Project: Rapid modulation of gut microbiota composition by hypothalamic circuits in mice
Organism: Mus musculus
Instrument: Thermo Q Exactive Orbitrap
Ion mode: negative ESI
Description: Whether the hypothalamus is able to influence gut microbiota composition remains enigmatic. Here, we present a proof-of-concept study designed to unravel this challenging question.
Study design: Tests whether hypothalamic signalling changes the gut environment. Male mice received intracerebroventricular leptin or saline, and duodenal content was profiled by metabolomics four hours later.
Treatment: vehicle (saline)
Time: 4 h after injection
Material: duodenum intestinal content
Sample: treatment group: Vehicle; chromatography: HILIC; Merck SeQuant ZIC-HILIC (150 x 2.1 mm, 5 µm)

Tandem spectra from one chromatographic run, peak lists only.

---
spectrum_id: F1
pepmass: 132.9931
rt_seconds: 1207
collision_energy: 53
mz_values: [68.996, 71.014, 115.005]
intensity_values: [100, 39, 47]

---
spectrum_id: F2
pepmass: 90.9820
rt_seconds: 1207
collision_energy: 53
mz_values: [60.732, 61.871, 80.258, 86.150]
intensity_values: [87, 94, 94, 100]

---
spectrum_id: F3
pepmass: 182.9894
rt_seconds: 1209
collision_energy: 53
mz_values: [68.996, 112.987]
intensity_values: [100, 24]

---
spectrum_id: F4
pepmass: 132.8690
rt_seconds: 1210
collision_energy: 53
mz_values: [56.003, 56.943, 68.996, 88.100, 115.005, 132.869]
intensity_values: [13, 11, 44, 13, 26, 100]

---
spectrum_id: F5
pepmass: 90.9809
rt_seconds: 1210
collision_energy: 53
mz_values: [72.000]
intensity_values: [100]

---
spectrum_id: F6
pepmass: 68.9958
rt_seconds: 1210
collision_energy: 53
mz_values: [69.010]
intensity_values: [100]

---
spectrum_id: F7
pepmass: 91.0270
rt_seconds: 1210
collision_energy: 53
mz_values: [68.398, 73.393]
intensity_values: [90, 100]

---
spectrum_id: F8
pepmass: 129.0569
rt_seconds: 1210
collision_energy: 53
mz_values: [53.745, 67.358, 67.698, 70.655, 74.963, 84.140, 84.944]
intensity_values: [15, 14, 17, 19, 17, 20, 100]

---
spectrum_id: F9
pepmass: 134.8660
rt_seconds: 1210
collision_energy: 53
mz_values: [65.015, 66.010, 67.946, 81.997, 89.025, 92.026, 98.114, 103.016, 134.867]
intensity_values: [31, 18, 7, 8, 39, 100, 8, 8, 55]

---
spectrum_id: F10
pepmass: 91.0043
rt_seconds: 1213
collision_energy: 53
mz_values: [55.743, 82.477]
intensity_values: [96, 100]

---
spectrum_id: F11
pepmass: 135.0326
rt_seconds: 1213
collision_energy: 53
mz_values: [65.015, 66.010, 89.025, 91.991, 92.026, 135.033]
intensity_values: [43, 17, 36, 18, 100, 74]

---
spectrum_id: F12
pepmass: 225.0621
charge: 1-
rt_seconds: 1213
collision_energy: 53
mz_values: [51.524, 61.936, 61.989, 72.836, 82.725, 86.856, 101.814, 103.694, 104.930, 154.642]
intensity_values: [30, 39, 100, 35, 37, 35, 42, 42, 48, 42]

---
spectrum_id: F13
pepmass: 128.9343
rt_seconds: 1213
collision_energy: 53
mz_values: [66.866, 71.671, 79.858, 83.250, 84.046, 84.944, 91.993, 103.713, 118.214]
intensity_values: [13, 16, 14, 14, 15, 100, 26, 17, 15]

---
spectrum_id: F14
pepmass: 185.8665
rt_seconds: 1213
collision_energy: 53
mz_values: [56.929, 57.976, 61.989, 139.874, 157.884]
intensity_values: [12, 19, 100, 66, 32]

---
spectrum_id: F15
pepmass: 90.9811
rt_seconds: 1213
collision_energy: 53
mz_values: [51.475, 51.618, 56.274]
intensity_values: [86, 94, 100]

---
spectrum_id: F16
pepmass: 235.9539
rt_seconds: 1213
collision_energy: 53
mz_values: [53.929, 61.988, 92.032, 95.887, 99.945, 170.909, 213.889]
intensity_values: [6, 100, 7, 7, 7, 7, 7]

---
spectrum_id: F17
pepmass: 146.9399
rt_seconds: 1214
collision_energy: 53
mz_values: [61.988]
intensity_values: [100]

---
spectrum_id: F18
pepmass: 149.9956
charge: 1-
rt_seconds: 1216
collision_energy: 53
mz_values: [56.041, 56.737, 57.877, 58.402, 58.999, 63.560, 66.348, 69.430, 71.370, 77.684, 82.656, 83.238, 91.991, 117.813]
intensity_values: [63, 56, 57, 60, 63, 67, 70, 66, 61, 67, 65, 68, 100, 64]

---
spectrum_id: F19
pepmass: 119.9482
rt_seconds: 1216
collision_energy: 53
mz_values: [59.466, 61.988, 62.608, 66.976, 71.500, 116.914]
intensity_values: [6, 100, 5, 6, 5, 6]

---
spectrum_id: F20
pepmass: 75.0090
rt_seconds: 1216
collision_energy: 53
mz_values: [50.000, 51.151, 55.947, 56.508, 58.856, 61.321, 63.367, 75.009]
intensity_values: [8, 8, 8, 8, 9, 8, 9, 100]

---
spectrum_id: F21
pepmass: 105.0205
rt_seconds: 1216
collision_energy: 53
mz_values: [59.014, 71.010, 82.053, 82.064, 87.112]
intensity_values: [100, 9, 10, 9, 10]

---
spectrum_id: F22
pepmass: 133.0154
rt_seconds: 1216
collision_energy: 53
mz_values: [68.996, 115.005, 133.016]
intensity_values: [100, 64, 30]

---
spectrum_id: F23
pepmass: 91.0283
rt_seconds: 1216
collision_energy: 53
mz_values: [58.812, 82.565]
intensity_values: [94, 100]

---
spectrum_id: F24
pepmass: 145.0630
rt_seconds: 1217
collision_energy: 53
mz_values: [54.081, 83.765, 115.923, 145.064]
intensity_values: [71, 76, 83, 100]

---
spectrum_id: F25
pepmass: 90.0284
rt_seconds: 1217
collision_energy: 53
mz_values: [54.446, 65.922, 90.028]
intensity_values: [57, 48, 100]

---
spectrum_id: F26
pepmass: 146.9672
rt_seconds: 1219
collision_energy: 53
mz_values: [61.988]
intensity_values: [100]

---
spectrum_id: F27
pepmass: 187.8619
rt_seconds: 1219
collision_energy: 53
mz_values: [61.988, 141.869, 159.880, 187.862]
intensity_values: [100, 62, 41, 5]

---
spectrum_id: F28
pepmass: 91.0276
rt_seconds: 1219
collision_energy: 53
mz_values: [78.789, 79.154, 86.932]
intensity_values: [91, 91, 100]

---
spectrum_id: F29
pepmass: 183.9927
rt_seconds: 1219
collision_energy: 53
mz_values: [57.976, 61.988, 68.996, 69.999, 74.894, 98.032, 112.987, 113.990]
intensity_values: [29, 12, 100, 44, 10, 11, 16, 16]

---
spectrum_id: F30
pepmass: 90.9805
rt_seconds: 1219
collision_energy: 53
mz_values: [53.030, 55.188, 55.191, 59.427, 62.575]
intensity_values: [100, 73, 80, 84, 71]

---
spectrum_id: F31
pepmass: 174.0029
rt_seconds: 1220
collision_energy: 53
mz_values: [61.988, 75.657, 91.991, 92.369, 119.255, 137.552, 140.182]
intensity_values: [100, 9, 26, 10, 11, 13, 11]

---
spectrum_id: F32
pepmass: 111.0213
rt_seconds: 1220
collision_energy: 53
mz_values: [59.382, 59.446, 78.228, 99.607, 111.022]
intensity_values: [44, 54, 45, 57, 100]

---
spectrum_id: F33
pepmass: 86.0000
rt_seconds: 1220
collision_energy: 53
mz_values: [55.119, 59.400, 60.071, 61.410, 61.872, 78.644, 86.000]
intensity_values: [46, 46, 53, 48, 54, 65, 100]

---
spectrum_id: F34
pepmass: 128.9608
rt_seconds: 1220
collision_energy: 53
mz_values: [84.944, 88.016, 91.992, 96.090]
intensity_values: [100, 18, 22, 16]

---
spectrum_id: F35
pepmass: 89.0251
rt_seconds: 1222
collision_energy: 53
mz_values: [58.709, 65.586, 71.014, 87.010, 89.025]
intensity_values: [1, 1, 3, 3, 100]

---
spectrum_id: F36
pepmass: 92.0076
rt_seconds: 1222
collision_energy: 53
mz_values: [52.805, 61.281, 64.296, 80.869]
intensity_values: [76, 78, 85, 100]

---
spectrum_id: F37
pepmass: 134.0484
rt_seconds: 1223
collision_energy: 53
mz_values: [92.026, 107.038, 126.948, 134.049]
intensity_values: [19, 51, 16, 100]

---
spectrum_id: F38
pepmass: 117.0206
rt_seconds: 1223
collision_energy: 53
mz_values: [69.394, 70.192, 73.030, 82.786, 99.927, 113.281, 117.021]
intensity_values: [16, 13, 100, 13, 20, 13, 27]

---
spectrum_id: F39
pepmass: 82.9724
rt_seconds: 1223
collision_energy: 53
mz_values: [50.464, 54.597, 57.331, 59.063, 63.581, 69.568]
intensity_values: [86, 90, 81, 88, 93, 100]

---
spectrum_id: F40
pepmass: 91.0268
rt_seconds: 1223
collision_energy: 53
mz_values: [50.406, 54.029, 58.191, 58.299, 61.717, 84.732]
intensity_values: [78, 91, 95, 96, 89, 100]

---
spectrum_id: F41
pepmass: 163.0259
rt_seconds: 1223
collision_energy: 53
mz_values: [61.988, 71.177, 81.840, 91.990, 98.604, 101.738, 128.208]
intensity_values: [100, 24, 23, 33, 26, 23, 27]

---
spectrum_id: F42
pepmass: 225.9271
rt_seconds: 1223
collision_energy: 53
mz_values: [61.988, 91.992, 146.966, 146.985, 209.029]
intensity_values: [100, 13, 10, 10, 8]

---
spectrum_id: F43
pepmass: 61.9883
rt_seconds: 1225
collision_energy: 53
mz_values: [61.988]
intensity_values: [100]

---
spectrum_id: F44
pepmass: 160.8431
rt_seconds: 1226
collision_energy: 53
mz_values: [69.316, 74.169, 91.991, 160.843]
intensity_values: [3, 4, 6, 100]

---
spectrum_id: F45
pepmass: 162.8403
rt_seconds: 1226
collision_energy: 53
mz_values: [61.988, 79.927, 91.990, 162.841]
intensity_values: [23, 5, 7, 100]

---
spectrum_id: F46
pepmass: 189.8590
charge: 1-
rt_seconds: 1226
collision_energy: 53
mz_values: [61.988, 91.989, 143.866, 161.877, 189.860]
intensity_values: [100, 5, 66, 49, 8]

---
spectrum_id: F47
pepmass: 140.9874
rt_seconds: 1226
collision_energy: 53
mz_values: [51.741, 53.586, 58.518, 59.201, 70.055, 91.991, 110.255, 114.817, 116.198, 139.090]
intensity_values: [67, 62, 58, 65, 62, 100, 72, 61, 86, 66]

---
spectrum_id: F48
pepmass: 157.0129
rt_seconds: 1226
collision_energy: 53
mz_values: [50.508, 80.624, 86.715, 86.806, 89.025, 91.991, 93.712, 94.036, 108.529, 136.343]
intensity_values: [27, 33, 42, 35, 100, 71, 38, 36, 38, 39]

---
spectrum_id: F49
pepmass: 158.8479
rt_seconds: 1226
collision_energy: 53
mz_values: [57.087, 74.876, 91.991, 113.130, 158.848]
intensity_values: [57, 64, 78, 66, 100]

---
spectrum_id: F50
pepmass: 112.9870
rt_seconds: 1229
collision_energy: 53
mz_values: [68.996]
intensity_values: [100]

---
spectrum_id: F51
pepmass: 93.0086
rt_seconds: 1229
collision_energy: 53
mz_values: [56.793, 73.151, 90.582]
intensity_values: [80, 100, 96]

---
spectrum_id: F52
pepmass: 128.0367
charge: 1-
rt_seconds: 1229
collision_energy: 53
mz_values: [52.888, 63.680, 66.216, 67.377, 67.382, 76.788, 92.929, 95.630, 128.037]
intensity_values: [6, 7, 7, 8, 7, 10, 8, 7, 100]

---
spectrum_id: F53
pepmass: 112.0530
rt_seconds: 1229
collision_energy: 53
mz_values: [54.545, 59.791, 65.122, 66.754, 84.679, 91.994, 104.078, 106.780, 112.053]
intensity_values: [6, 5, 5, 6, 6, 7, 6, 6, 100]

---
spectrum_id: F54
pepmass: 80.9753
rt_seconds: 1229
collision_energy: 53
mz_values: [63.187, 68.622]
intensity_values: [100, 94]

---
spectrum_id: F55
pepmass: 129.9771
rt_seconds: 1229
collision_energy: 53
mz_values: [61.988, 105.244, 118.703, 122.314]
intensity_values: [100, 5, 4, 5]

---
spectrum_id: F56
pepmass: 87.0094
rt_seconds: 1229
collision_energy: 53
mz_values: [78.427]
intensity_values: [100]

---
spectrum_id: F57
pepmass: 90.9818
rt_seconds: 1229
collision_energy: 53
mz_values: [57.277, 63.289, 70.727, 75.978]
intensity_values: [62, 70, 100, 66]

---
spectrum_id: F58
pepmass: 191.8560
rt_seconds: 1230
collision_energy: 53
mz_values: [61.988, 91.993, 145.863, 163.874]
intensity_values: [100, 5, 18, 9]

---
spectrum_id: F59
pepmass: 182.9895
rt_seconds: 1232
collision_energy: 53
mz_values: [68.996, 112.987]
intensity_values: [100, 23]

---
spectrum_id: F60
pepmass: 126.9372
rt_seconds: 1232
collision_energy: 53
mz_values: [52.270, 62.382, 65.077, 66.502, 76.587, 82.947]
intensity_values: [9, 8, 9, 10, 10, 100]

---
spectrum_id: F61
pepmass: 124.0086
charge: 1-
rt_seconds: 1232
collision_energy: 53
mz_values: [52.033, 55.411, 67.353, 74.855, 78.945, 81.846, 91.991]
intensity_values: [59, 60, 60, 55, 60, 67, 100]

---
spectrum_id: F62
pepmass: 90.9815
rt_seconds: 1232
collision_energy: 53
mz_values: [50.255, 51.552, 51.582, 59.702, 70.890, 85.076]
intensity_values: [99, 92, 83, 88, 96, 100]

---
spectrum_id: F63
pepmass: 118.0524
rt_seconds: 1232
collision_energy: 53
mz_values: [59.444, 59.835, 74.025, 75.741, 85.510, 91.990, 100.511]
intensity_values: [35, 37, 84, 38, 40, 100, 45]

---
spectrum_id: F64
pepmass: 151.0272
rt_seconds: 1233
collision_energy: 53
mz_values: [52.502, 80.474, 85.522, 91.991, 94.348, 103.307, 140.823, 151.027]
intensity_values: [20, 23, 20, 100, 23, 24, 22, 30]

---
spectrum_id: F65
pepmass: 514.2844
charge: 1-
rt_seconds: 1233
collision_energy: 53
mz_values: [64.933, 68.977, 70.044, 91.993, 461.484, 475.323, 509.788]
intensity_values: [47, 57, 57, 100, 61, 62, 75]

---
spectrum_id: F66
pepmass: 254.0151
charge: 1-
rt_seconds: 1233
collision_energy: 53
mz_values: [61.988, 72.485, 91.992, 150.371, 155.495]
intensity_values: [73, 52, 100, 59, 66]

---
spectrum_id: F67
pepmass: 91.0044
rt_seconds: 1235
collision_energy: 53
mz_values: [59.480, 60.495, 63.134, 76.529, 80.385]
intensity_values: [85, 88, 95, 89, 100]

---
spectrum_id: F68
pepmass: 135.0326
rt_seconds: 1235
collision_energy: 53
mz_values: [65.015, 66.010, 89.025, 91.993, 92.026, 115.844, 135.032]
intensity_values: [54, 23, 26, 11, 100, 8, 56]

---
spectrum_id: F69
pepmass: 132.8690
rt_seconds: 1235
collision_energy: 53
mz_values: [56.993, 68.996, 71.014, 132.869]
intensity_values: [11, 62, 14, 100]

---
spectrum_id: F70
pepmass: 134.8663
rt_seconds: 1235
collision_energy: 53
mz_values: [65.014, 66.010, 89.025, 90.100, 92.026, 134.867]
intensity_values: [39, 17, 41, 8, 100, 60]

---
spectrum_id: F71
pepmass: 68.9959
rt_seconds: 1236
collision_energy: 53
mz_values: [69.010]
intensity_values: [100]

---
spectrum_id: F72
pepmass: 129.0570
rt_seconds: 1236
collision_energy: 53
mz_values: [75.932, 81.927, 84.944, 91.990]
intensity_values: [26, 26, 100, 27]

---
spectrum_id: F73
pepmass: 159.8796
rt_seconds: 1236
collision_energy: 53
mz_values: [53.553, 60.120, 61.988, 64.582, 80.223, 85.669, 105.470, 108.415, 141.870, 159.880]
intensity_values: [22, 24, 100, 26, 25, 24, 27, 27, 44, 56]

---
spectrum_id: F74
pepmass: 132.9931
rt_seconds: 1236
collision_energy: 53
mz_values: [51.043, 68.996, 82.022, 91.992]
intensity_values: [21, 100, 28, 54]
